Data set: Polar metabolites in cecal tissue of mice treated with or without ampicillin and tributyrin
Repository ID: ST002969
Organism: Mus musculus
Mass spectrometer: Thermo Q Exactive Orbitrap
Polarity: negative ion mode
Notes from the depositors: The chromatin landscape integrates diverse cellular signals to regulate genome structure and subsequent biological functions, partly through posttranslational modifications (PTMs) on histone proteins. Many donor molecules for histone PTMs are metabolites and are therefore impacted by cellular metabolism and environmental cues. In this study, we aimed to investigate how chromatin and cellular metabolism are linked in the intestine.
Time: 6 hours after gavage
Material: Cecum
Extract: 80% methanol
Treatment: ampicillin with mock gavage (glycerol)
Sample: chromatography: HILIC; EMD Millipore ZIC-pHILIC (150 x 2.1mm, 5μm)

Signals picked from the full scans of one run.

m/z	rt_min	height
248.054	12.16	1.0e5
221.067	12.16	8.6e4
107.036	12.16	8.5e4
258.081	12.16	8.5e4
256.094	12.16	5.4e4
331.125	12.16	5.2e4
372.173	12.16	4.4e4
264.028	12.16	4.3e4
125.900	12.16	4.1e4
189.091	12.16	3.6e4
381.085	12.16	3.5e4
565.121	12.17	6.7e4
244.067	12.20	8.4e4
373.141	12.20	5.3e4
299.098	12.20	4.9e4
170.997	12.23	1.1e5
114.936	12.23	9.2e4
310.089	12.23	6.8e4
219.046	12.23	3.6e4
443.158	12.23	4.5e4
93.046	12.26	8.1e4
125.900	12.26	4.0e4
123.902	12.29	1.0e5
116.935	12.29	4.8e4
110.025	12.29	4.2e4
142.026	12.29	3.8e4
158.046	12.33	9.6e4
186.114	12.33	8.9e4
272.959	12.33	5.0e4
228.071	12.33	4.1e4
215.067	12.33	3.7e4
112.999	12.33	3.6e4
226.966	12.36	1.7e5
72.994	12.36	1.3e5
242.944	12.36	4.1e4
341.073	12.36	3.8e4
305.070	12.39	7.5e4
128.960	12.49	1.7e5
193.072	12.49	1.4e5
173.093	12.49	1.1e5
